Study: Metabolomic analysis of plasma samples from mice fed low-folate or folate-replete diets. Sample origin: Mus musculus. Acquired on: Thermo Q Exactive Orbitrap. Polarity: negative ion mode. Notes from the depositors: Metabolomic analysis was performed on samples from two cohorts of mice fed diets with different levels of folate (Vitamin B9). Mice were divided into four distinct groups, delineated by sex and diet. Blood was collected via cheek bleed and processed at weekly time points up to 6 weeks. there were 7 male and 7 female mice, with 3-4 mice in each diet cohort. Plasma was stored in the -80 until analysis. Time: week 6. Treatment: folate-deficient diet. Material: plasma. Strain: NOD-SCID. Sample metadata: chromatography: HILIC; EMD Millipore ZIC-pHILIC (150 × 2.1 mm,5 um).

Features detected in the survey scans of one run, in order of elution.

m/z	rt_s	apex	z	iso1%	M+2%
547.438	100	1.0e5	-	-	-
497.365	100	9.7e4	-	-	-
719.469	100	9.7e4	-	-	-
96.735	100	9.1e4	-	-	-
826.565	100	9.0e4	-	-	-
255.220	101	4.5e5	-	-	-
250.145	101	3.7e5	-	-	-
699.499	101	3.3e5	-	-	-
517.391	101	2.5e5	-	-	-
435.959	101	2.0e5	-	-	-
308.297	101	2.0e5	-	-	-
340.204	101	1.6e5	-	-	-
418.305	101	1.6e5	-	-	-
246.192	101	1.4e5	-	-	-
217.171	101	1.4e5	-	-	-
208.147	101	1.4e5	-	-	-
435.349	101	1.3e5	-	-	-
91.178	101	1.2e5	-	-	-
109.041	101	1.1e5	-	-	-
476.384	101	1.1e5	-	-	-
79.957	101	1.0e5	-	-	-
515.376	101	1.0e5	-	-	-
788.553	101	9.7e4	-	-	-
268.205	101	9.6e4	-	-	-
94.180	101	9.3e4	-	-	-
606.385	101	8.7e4	-	-	-
822.582	102	3.9e5	-	-	-
390.241	102	3.7e5	-	-	-
421.333	102	3.1e5	-	-	-
224.179	102	3.1e5	-	-	-
698.490	102	3.1e5	-	-	-
519.406	102	2.7e5	-	-	-
236.179	102	2.7e5	-	-	-
259.200	102	2.5e5	-	-	-
289.130	102	2.4e5	-	-	-
521.422	102	2.1e5	-	-	-
491.375	102	1.9e5	-	-	-
435.313	102	1.9e5	-	-	-
794.560	102	1.7e5	-	-	-
725.516	102	1.6e5	-	-	-
